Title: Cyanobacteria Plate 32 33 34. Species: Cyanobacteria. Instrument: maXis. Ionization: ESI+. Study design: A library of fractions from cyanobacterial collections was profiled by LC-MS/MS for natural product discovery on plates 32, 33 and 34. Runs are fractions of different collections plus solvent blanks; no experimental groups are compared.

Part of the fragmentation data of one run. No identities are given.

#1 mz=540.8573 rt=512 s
133.0868 (16), 144.0771 (8), 166.0898 (17), 177.1113 (9), 188.1042 (7), 210.1176 (16), 221.1318 (9), 232.1306 (7), 254.1438 (9), 322.2355 (6), 417.2380 (14), 529.3646 (24), 529.8640 (27), 530.3638 (10), 537.8794 (17), 538.3779 (27), 538.8833 (13), 540.8544 (100)

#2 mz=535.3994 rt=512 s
133.0847 (58), 144.0773 (22), 177.1110 (57), 188.0990 (28), 210.1135 (21), 221.1331 (32), 232.1297 (31), 254.1404 (23), 276.1577 (20), 344.2509 (19), 377.2154 (18), 417.2401 (31), 417.7372 (16), 526.8841 (56), 527.3859 (48), 529.3636 (100), 529.8622 (50), 535.3977 (29)

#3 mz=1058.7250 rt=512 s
1053.7627 (18), 1054.7587 (19), 1055.7778 (9), 1058.7262 (100)

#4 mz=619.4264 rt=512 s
111.1170 (8), 133.0848 (13), 144.0776 (9), 166.0875 (18), 177.1120 (19), 210.1172 (13), 221.1395 (11), 254.1382 (9), 298.1740 (9), 305.1598 (8), 483.2692 (8), 483.7823 (8), 608.4109 (23), 608.9127 (32), 609.4161 (11), 609.9228 (8), 616.9235 (95), 617.4269 (100)

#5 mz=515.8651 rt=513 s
133.0847 (57), 144.0767 (22), 177.1109 (49), 188.1038 (33), 210.1169 (26), 221.1393 (31), 232.1312 (26), 254.1405 (27), 276.1532 (27), 289.1619 (20), 395.2275 (56), 395.7348 (36), 504.8729 (44), 505.3713 (27), 507.3502 (100), 507.8509 (61), 508.3520 (31), 515.8630 (73)

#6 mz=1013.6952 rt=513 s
133.0866 (6), 134.0890 (6), 177.1087 (3), 184.0700 (3), 309.1907 (2), 993.7561 (2), 1008.7349 (12), 1008.9020 (2), 1009.7444 (18), 1010.7422 (8), 1011.6857 (2), 1011.7488 (5), 1013.6959 (100)

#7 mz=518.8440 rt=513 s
133.0857 (11), 144.0766 (8), 166.0881 (8), 177.1122 (9), 188.1021 (5), 232.1289 (8), 254.1408 (8), 322.2373 (6), 322.7439 (4), 333.1867 (6), 395.2259 (11), 481.2566 (6), 507.3464 (18), 507.8524 (24), 508.3562 (5), 515.8655 (12), 516.3672 (14), 518.8441 (100)

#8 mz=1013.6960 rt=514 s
133.0867 (9), 177.1127 (2), 202.1140 (2), 1008.7419 (9), 1009.7433 (14), 1010.7414 (8), 1011.5821 (2), 1011.7487 (3), 1013.6973 (100)

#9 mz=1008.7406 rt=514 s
89.0579 (5), 111.1204 (10), 117.0897 (11), 133.0856 (25), 134.0875 (9), 141.1657 (4), 169.1988 (4), 175.0958 (7), 177.1127 (18), 225.2665 (11), 309.2743 (6), 313.3058 (8), 1008.7379 (100)

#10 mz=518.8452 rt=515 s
133.0846 (11), 155.0991 (8), 166.0908 (10), 232.1279 (10), 254.1391 (14), 313.3065 (8), 333.1834 (8), 344.2511 (10), 377.2163 (7), 395.2221 (24), 395.7263 (14), 507.3468 (11), 507.8550 (19), 508.3537 (13), 515.8630 (9), 516.3696 (18), 516.8619 (13), 518.8439 (100)

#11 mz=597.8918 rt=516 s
133.0857 (10), 144.0771 (8), 166.0881 (4), 177.1125 (9), 188.1022 (5), 210.1121 (4), 221.1398 (4), 232.1299 (5), 276.1553 (5), 461.2675 (5), 461.7656 (6), 586.3973 (19), 586.8991 (15), 587.3986 (12), 594.9124 (41), 595.4148 (31), 595.9161 (20), 597.8918 (100)

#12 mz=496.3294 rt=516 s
133.0844 (9), 144.0790 (9), 166.0897 (11), 177.1103 (10), 188.1020 (12), 210.1149 (11), 232.1286 (9), 254.1409 (6), 322.2368 (6), 373.2117 (20), 373.7114 (10), 481.2600 (7), 485.3350 (25), 485.8386 (15), 486.3422 (7), 493.8448 (11), 494.3502 (5), 496.3293 (100)

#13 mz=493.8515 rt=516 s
133.0850 (76), 144.0771 (22), 177.1109 (48), 188.1025 (28), 221.1362 (24), 225.2563 (26), 232.1288 (32), 254.1418 (41), 333.1852 (23), 373.2137 (89), 377.2148 (29), 481.2561 (25), 482.8605 (50), 485.3360 (100), 485.8431 (59), 486.3446 (31), 486.8584 (24), 493.8521 (62)

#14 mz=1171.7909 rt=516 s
109.1016 (4), 111.1181 (3), 123.1181 (3), 131.0726 (4), 132.0752 (3), 133.0854 (7), 134.0878 (5), 177.1114 (5), 1166.8247 (13), 1167.8423 (12), 1168.8397 (9), 1169.8268 (8), 1171.7921 (100)

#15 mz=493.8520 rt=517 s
133.0852 (45), 144.0779 (23), 155.0990 (20), 177.1111 (42), 188.1038 (25), 210.1157 (34), 221.1378 (21), 254.1424 (27), 276.1577 (23), 373.2144 (78), 373.7121 (45), 377.2138 (29), 421.2402 (25), 482.8606 (21), 485.3392 (100), 485.8363 (47), 486.3403 (27), 493.8518 (54)

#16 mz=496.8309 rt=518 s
131.0707 (14), 133.0870 (18), 166.0898 (13), 177.1109 (22), 188.1019 (29), 210.1151 (17), 254.1402 (12), 313.3087 (9), 333.1875 (10), 373.2113 (25), 373.7151 (16), 377.2100 (9), 481.2591 (14), 485.3333 (32), 485.8446 (38), 486.3469 (16), 493.8559 (14), 496.8325 (100)

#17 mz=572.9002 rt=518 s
133.0855 (31), 144.0772 (14), 177.1111 (27), 188.1028 (8), 210.1177 (9), 221.1372 (8), 439.2525 (14), 439.7546 (11), 561.9061 (27), 562.4079 (22), 562.9106 (9), 564.3856 (58), 564.8856 (45), 565.3887 (11), 569.3171 (9), 570.4196 (17), 570.9205 (19), 572.9006 (100)

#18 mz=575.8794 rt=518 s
133.0860 (10), 144.0768 (4), 166.0902 (4), 177.1116 (6), 188.1014 (6), 232.1293 (4), 298.1671 (5), 393.2120 (4), 439.2520 (7), 439.7584 (5), 564.3857 (13), 564.8871 (18), 565.3860 (9), 569.3128 (5), 572.8977 (24), 573.3996 (28), 573.9025 (19), 575.8786 (100)

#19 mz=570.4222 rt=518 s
133.0858 (64), 144.0765 (14), 177.1121 (34), 210.1142 (19), 221.1394 (16), 232.1286 (14), 254.1423 (20), 276.1533 (16), 393.2108 (17), 428.2610 (16), 439.2481 (33), 561.9083 (58), 562.4097 (59), 562.9113 (16), 564.3843 (100), 564.8878 (54), 565.3863 (18), 570.4224 (52)

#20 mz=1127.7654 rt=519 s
97.1044 (3), 111.1149 (3), 117.0910 (2), 133.0877 (11), 134.0894 (6), 175.0978 (3), 177.1104 (9), 178.1147 (3), 221.1366 (2), 1122.8077 (7), 1123.8129 (12), 1124.8112 (12), 1124.9714 (2), 1125.8170 (6), 1127.7665 (100)

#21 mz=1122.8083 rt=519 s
109.1023 (5), 111.1145 (13), 117.0904 (17), 123.1188 (6), 125.1359 (6), 131.0676 (6), 133.0861 (41), 133.1203 (5), 137.1346 (10), 175.0970 (4), 177.1126 (24), 219.1190 (5), 221.1392 (10), 295.2988 (5), 339.3315 (8), 383.3459 (10), 1120.1294 (4), 1122.8115 (100)

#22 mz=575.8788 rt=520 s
133.0860 (14), 144.0768 (6), 166.0893 (6), 177.1116 (13), 210.1150 (6), 221.1368 (4), 232.1299 (7), 254.1417 (4), 298.1686 (4), 349.1838 (4), 439.2494 (7), 564.3869 (25), 564.8851 (13), 565.3879 (9), 572.8960 (31), 573.4035 (30), 573.8996 (13), 575.8793 (100)

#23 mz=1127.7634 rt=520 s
112.1240 (6), 125.1338 (3), 133.0867 (5), 134.0879 (3), 159.1012 (4), 177.1142 (6), 339.3281 (3), 383.3536 (3), 837.4758 (4), 1122.8065 (10), 1123.7981 (19), 1124.8125 (13), 1125.8184 (5), 1127.7618 (100)

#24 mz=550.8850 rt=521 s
133.0856 (43), 177.1117 (32), 188.1029 (13), 210.1172 (14), 232.1301 (14), 265.1656 (14), 339.3237 (13), 406.7456 (13), 417.2403 (30), 417.7400 (12), 539.8947 (40), 540.3958 (22), 540.8956 (16), 542.3717 (87), 542.8734 (43), 543.3730 (32), 548.4069 (21), 550.8855 (100)

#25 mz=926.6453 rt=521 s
133.0849 (5), 267.1758 (6), 301.2099 (6), 921.6792 (5), 922.6887 (11), 923.7070 (6), 924.6906 (4), 926.6476 (100)

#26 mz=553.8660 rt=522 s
133.0859 (13), 144.0769 (10), 177.1130 (12), 188.1023 (10), 210.1159 (5), 221.1381 (8), 232.1292 (9), 254.1411 (5), 417.2410 (7), 417.7392 (7), 525.2884 (6), 542.3721 (16), 542.8754 (30), 543.3780 (10), 550.8848 (23), 551.3875 (34), 551.8901 (18), 553.8652 (100)

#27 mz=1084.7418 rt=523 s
117.0930 (6), 133.0861 (9), 177.1122 (11), 1079.7897 (14), 1080.7926 (8), 1082.0780 (4), 1082.7169 (5), 1082.7871 (4), 1084.7413 (100)

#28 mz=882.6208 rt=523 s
184.0749 (13), 313.2783 (5), 709.4532 (5), 877.6539 (9), 878.6701 (9), 879.5907 (5), 879.6652 (8), 880.5114 (5), 880.6510 (8), 882.6251 (100)

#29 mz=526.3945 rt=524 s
133.0854 (50), 166.0896 (17), 177.1132 (31), 188.1019 (26), 210.1169 (22), 232.1284 (26), 254.1429 (16), 276.1541 (24), 384.2355 (23), 392.7489 (33), 395.2256 (62), 395.7285 (17), 517.8824 (61), 518.3825 (36), 518.8796 (15), 520.3598 (100), 520.8599 (50), 526.3954 (20)

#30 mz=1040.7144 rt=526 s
109.1002 (2), 131.0714 (2), 133.0876 (7), 134.0883 (3), 1035.7554 (10), 1036.7637 (6), 1037.7645 (8), 1038.7603 (4), 1040.7130 (100)

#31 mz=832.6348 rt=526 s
117.0919 (5), 133.0868 (20), 177.1125 (10), 184.0734 (19), 815.6053 (9), 817.5064 (5), 828.5468 (6), 830.5297 (9), 832.6329 (100)

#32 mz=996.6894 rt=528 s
133.0866 (6), 177.1131 (2), 184.0710 (2), 974.7104 (3), 976.7477 (3), 991.7266 (11), 992.7370 (16), 993.7324 (9), 994.7271 (3), 994.8777 (2), 996.6906 (100)

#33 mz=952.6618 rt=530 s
98.1050 (2), 125.1314 (2), 133.0857 (2), 177.1131 (2), 266.1717 (2), 947.7096 (9), 948.7097 (13), 949.6165 (2), 949.7095 (6), 950.7234 (2), 952.6627 (100)

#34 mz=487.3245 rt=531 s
133.0850 (5), 144.0769 (16), 166.0875 (12), 177.1111 (7), 188.1037 (12), 210.1164 (8), 232.1293 (5), 254.1397 (10), 298.1686 (7), 351.1993 (10), 351.7014 (5), 476.3315 (15), 476.8322 (10), 477.3385 (6), 481.2575 (6), 484.8450 (6), 485.3841 (7), 487.3227 (100)

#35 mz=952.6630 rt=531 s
133.0853 (4), 145.1077 (3), 177.1085 (4), 313.2647 (2), 947.7120 (7), 948.7167 (13), 949.6393 (3), 949.7031 (4), 950.6990 (2), 952.6621 (100)

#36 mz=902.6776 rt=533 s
111.1183 (7), 117.0901 (4), 131.0753 (3), 133.0856 (26), 134.0907 (5), 167.1807 (3), 177.1119 (5), 184.0733 (6), 219.1661 (3), 221.1394 (4), 277.2983 (3), 865.4390 (2), 885.6485 (9), 886.6544 (4), 902.6778 (100)

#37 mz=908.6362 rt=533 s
133.0884 (3), 175.1342 (3), 233.1696 (5), 903.6753 (5), 904.5698 (4), 904.6818 (8), 904.7535 (7), 905.6865 (12), 906.4138 (5), 908.6360 (100)

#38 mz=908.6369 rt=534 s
109.0983 (2), 646.4355 (5), 875.8342 (3), 904.5807 (2), 904.6839 (9), 905.6893 (5), 906.5008 (3), 906.6809 (4), 908.6333 (100)

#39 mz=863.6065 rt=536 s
133.0846 (7), 177.1134 (4), 184.0743 (9), 378.2057 (4), 859.6528 (25), 860.6527 (9), 861.6567 (10), 863.6047 (100)

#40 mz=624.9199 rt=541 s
219.1181 (13), 264.2625 (7), 276.2665 (6), 368.2182 (7), 455.9861 (8), 457.9822 (7), 526.4943 (6), 540.0048 (15), 559.0386 (5), 606.4494 (20), 607.4448 (8), 622.0251 (100), 622.4409 (10), 622.9457 (9), 623.0308 (31), 624.9270 (7)

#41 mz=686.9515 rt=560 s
117.0880 (8), 133.0862 (15), 144.0763 (26), 166.0901 (12), 175.1322 (12), 177.1113 (18), 210.1104 (5), 333.1849 (8), 421.2403 (8), 665.4463 (8), 675.4466 (8), 675.9589 (8), 683.9734 (59), 684.3627 (7), 684.4745 (63), 684.5513 (7), 684.9780 (44), 686.9519 (100)

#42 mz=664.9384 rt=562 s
133.0874 (10), 144.0780 (6), 166.0869 (11), 177.1113 (12), 221.1384 (10), 333.1992 (7), 358.2675 (7), 380.2873 (7), 421.2415 (6), 653.4423 (13), 653.9478 (8), 654.4476 (6), 657.3763 (9), 661.9578 (71), 662.4597 (48), 662.9628 (21), 663.4256 (8), 664.9392 (100)

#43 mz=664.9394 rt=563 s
113.0585 (10), 133.0853 (12), 144.0764 (12), 166.0919 (13), 177.1112 (12), 221.1346 (8), 289.1630 (7), 337.1013 (7), 377.2119 (16), 402.3016 (8), 419.2261 (12), 653.4431 (13), 654.4429 (6), 661.9586 (55), 662.4585 (47), 662.5967 (6), 662.9612 (32), 664.9401 (100)

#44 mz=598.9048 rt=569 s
133.0855 (31), 144.0753 (12), 177.1131 (28), 221.1380 (10), 243.1516 (10), 254.1436 (10), 264.2686 (13), 375.2145 (9), 461.2669 (11), 461.7581 (9), 584.4736 (14), 587.4037 (13), 587.9033 (17), 588.4041 (12), 595.9178 (36), 596.4249 (27), 596.9240 (25), 598.9004 (100)

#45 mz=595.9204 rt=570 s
133.0857 (45), 144.0776 (15), 177.1118 (38), 221.1376 (15), 232.1291 (11), 276.1575 (10), 333.1879 (9), 377.2105 (8), 421.2417 (10), 461.2665 (11), 584.9324 (16), 585.4315 (14), 587.4042 (44), 587.9055 (31), 588.4086 (14), 593.4477 (9), 593.9465 (16), 595.9196 (100)

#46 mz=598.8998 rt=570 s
133.0862 (11), 144.0759 (8), 166.0901 (4), 177.1112 (13), 232.1320 (7), 254.1423 (4), 264.2700 (4), 276.1577 (5), 346.2416 (8), 421.2381 (4), 584.4730 (9), 587.4094 (15), 587.9073 (13), 588.4141 (5), 595.9199 (41), 596.4190 (53), 596.9232 (24), 598.8995 (100)

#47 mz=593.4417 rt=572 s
133.0857 (80), 144.0774 (34), 166.0908 (22), 177.1106 (50), 178.1153 (22), 232.1305 (19), 333.1867 (25), 341.3371 (21), 421.2415 (26), 458.7911 (19), 562.9160 (19), 584.9276 (51), 585.4296 (23), 585.9276 (22), 587.4066 (70), 587.9086 (40), 588.4012 (24), 593.4392 (100)

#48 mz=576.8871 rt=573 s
133.0861 (11), 166.0885 (10), 177.1110 (12), 188.1008 (10), 210.1166 (6), 221.1433 (8), 232.1323 (7), 254.1449 (6), 421.2393 (6), 439.2526 (7), 440.2553 (6), 565.3890 (19), 565.8929 (20), 566.3930 (6), 573.9076 (29), 574.4058 (21), 574.9133 (16), 576.8866 (100)

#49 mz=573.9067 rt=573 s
133.0860 (52), 166.0896 (12), 177.1100 (22), 232.1286 (13), 254.1410 (13), 377.2132 (14), 436.7717 (11), 439.2503 (14), 439.7497 (11), 562.9182 (23), 563.4161 (23), 565.3922 (68), 565.8931 (36), 566.3953 (18), 569.3171 (10), 571.4230 (16), 571.9325 (16), 573.9059 (100)

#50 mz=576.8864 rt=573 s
133.0848 (11), 144.0773 (6), 177.1113 (6), 188.1028 (5), 210.1161 (6), 232.1277 (6), 276.1548 (6), 289.1617 (4), 377.2128 (4), 439.2509 (10), 439.7526 (6), 565.3921 (12), 565.8998 (10), 566.3953 (7), 573.9059 (28), 574.4079 (25), 574.9082 (13), 576.8862 (100)

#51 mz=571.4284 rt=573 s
133.0861 (53), 144.0769 (18), 166.0921 (18), 177.1117 (32), 210.1147 (28), 221.1351 (54), 232.1260 (31), 265.1615 (20), 355.7928 (20), 377.2109 (19), 439.2500 (29), 562.9128 (73), 563.4161 (31), 563.9178 (21), 565.3920 (100), 565.8927 (63), 566.3979 (25), 571.4268 (83)

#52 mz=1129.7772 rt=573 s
133.0854 (16), 175.0990 (5), 177.1110 (18), 1124.8302 (17), 1125.8361 (10), 1126.8268 (11), 1127.5718 (5), 1127.8409 (10), 1129.7782 (100)

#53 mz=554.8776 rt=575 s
133.0848 (21), 177.1101 (18), 199.1219 (10), 232.1295 (27), 243.1481 (11), 253.2860 (12), 261.1290 (10), 341.3400 (14), 417.2303 (17), 417.7313 (16), 418.2361 (9), 543.3776 (20), 543.8832 (25), 544.3855 (16), 551.8945 (28), 552.3944 (22), 552.8940 (20), 554.8729 (100)

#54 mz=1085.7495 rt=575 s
133.0862 (7), 134.0886 (5), 177.1116 (8), 1064.7545 (6), 1080.7969 (11), 1081.7982 (34), 1082.7939 (11), 1083.8043 (7), 1085.7540 (100)

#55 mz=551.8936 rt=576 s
133.0853 (46), 177.1113 (28), 210.1148 (16), 221.1386 (21), 254.1420 (14), 276.1570 (13), 414.7584 (16), 417.2367 (21), 417.7372 (29), 540.9023 (15), 541.4026 (17), 541.9064 (20), 543.3784 (70), 543.8828 (33), 544.3776 (22), 549.4158 (21), 549.9172 (23), 551.8922 (100)

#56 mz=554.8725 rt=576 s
133.0851 (4), 144.0760 (7), 166.0882 (5), 177.1099 (8), 188.1027 (4), 221.1346 (4), 254.1396 (7), 375.1992 (5), 417.2408 (7), 417.7462 (9), 525.2900 (6), 543.3798 (12), 543.8768 (19), 544.3815 (9), 551.8967 (18), 552.3961 (28), 552.8971 (12), 554.8711 (100)

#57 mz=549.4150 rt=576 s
133.0856 (32), 144.0749 (24), 177.1112 (36), 210.1155 (16), 232.1260 (25), 254.1415 (22), 377.2160 (15), 402.2923 (14), 417.2422 (27), 417.7394 (18), 532.8947 (14), 540.9004 (46), 541.4019 (35), 541.9028 (22), 543.3778 (100), 543.8794 (39), 544.3834 (22), 549.4109 (35)

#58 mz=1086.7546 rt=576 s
113.1302 (8), 133.0857 (8), 1081.7933 (12), 1082.8027 (13), 1083.7905 (10), 1086.7582 (100)

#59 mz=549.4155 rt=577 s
133.0858 (67), 166.0886 (25), 177.1124 (59), 221.1363 (24), 232.1282 (51), 254.1430 (31), 333.1888 (27), 385.3706 (20), 406.2430 (25), 414.7622 (23), 417.2381 (53), 417.7396 (24), 421.2391 (21), 540.9047 (61), 541.4056 (26), 543.3793 (100), 543.8822 (61), 549.4153 (27)

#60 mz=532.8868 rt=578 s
133.0866 (90), 144.0775 (44), 155.0950 (40), 166.0904 (60), 177.1107 (45), 188.1030 (29), 210.1146 (78), 314.7396 (41), 380.2808 (34), 380.7834 (33), 395.2242 (84), 395.7281 (62), 396.2334 (36), 521.3679 (38), 521.8657 (100), 522.3701 (82), 529.8859 (35), 530.3792 (76)

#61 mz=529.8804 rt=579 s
133.0857 (68), 166.0919 (28), 177.1128 (39), 210.1157 (27), 221.1380 (26), 232.1281 (28), 341.3394 (28), 395.2251 (48), 395.7257 (40), 421.2446 (25), 518.8892 (26), 519.3848 (27), 521.3658 (100), 521.8694 (72), 522.3710 (35), 525.2883 (29), 527.3961 (26), 529.8764 (68)

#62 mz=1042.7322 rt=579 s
1037.7810 (16), 1038.7740 (14), 1039.7834 (9), 1040.6958 (6), 1040.7784 (8), 1042.7325 (100)

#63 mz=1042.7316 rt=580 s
101.0606 (3), 117.0885 (5), 133.0829 (6), 221.1401 (4), 407.3584 (3), 1037.7714 (8), 1038.7706 (9), 1039.7834 (9), 1042.7294 (100)

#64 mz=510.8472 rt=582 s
133.0866 (39), 144.0736 (35), 166.0891 (40), 177.1123 (36), 188.1025 (19), 232.1260 (48), 254.1447 (39), 276.1509 (21), 373.2095 (30), 373.7181 (42), 375.2243 (25), 499.3514 (36), 499.8582 (56), 500.3546 (31), 500.8512 (18), 507.8751 (33), 508.3670 (30), 510.8484 (100)

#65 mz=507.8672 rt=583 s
102.0671 (22), 133.0839 (63), 166.0890 (43), 177.1121 (29), 188.1009 (23), 210.1140 (38), 221.1376 (32), 232.1281 (63), 265.1686 (21), 276.1548 (20), 373.2135 (100), 373.7082 (41), 377.2130 (23), 496.8733 (51), 499.3525 (81), 499.8542 (80), 505.3770 (27), 507.8622 (70)

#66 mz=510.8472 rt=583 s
133.0851 (36), 144.0799 (15), 166.0874 (44), 188.1017 (29), 210.1154 (23), 232.1282 (40), 254.1418 (13), 358.2689 (16), 373.2144 (53), 373.7075 (24), 377.2067 (15), 482.2671 (13), 499.3510 (25), 499.8605 (23), 507.8693 (13), 508.3681 (13), 508.8712 (26), 510.8473 (100)

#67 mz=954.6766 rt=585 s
115.0758 (15), 134.0845 (7), 175.1350 (9), 177.1099 (8), 949.7322 (6), 950.7224 (15), 954.6790 (100)

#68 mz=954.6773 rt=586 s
133.0871 (5), 161.1149 (3), 219.1620 (5), 949.7258 (3), 950.7305 (12), 951.7238 (7), 952.7238 (4), 952.9625 (3), 954.6815 (100)

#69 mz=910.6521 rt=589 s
115.0734 (6), 117.0925 (7), 133.0864 (8), 161.1162 (7), 173.1141 (9), 175.1350 (6), 277.2057 (5), 357.0338 (6), 419.2619 (6), 533.3448 (5), 550.3577 (6), 607.4058 (5), 679.4629 (6), 753.4819 (5), 906.6969 (9), 907.7131 (6), 908.7091 (6), 910.6504 (100)

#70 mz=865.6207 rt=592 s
117.0894 (9), 147.1030 (8), 173.1195 (6), 184.0723 (7), 233.1726 (8), 563.3821 (9), 607.3925 (5), 621.4143 (4), 665.4544 (7), 861.6730 (12), 862.6735 (9), 863.5522 (6), 863.6838 (7), 865.6230 (100)

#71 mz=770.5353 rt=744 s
117.0907 (76), 475.3033 (57), 491.3211 (56), 533.3466 (55), 535.3500 (71), 540.3488 (58), 549.3605 (70), 584.3811 (59), 607.4020 (100), 621.4164 (80), 637.4153 (70), 651.4296 (58), 665.4451 (59), 695.4545 (55), 709.4720 (54), 723.4880 (60), 753.5042 (62), 767.5154 (71)
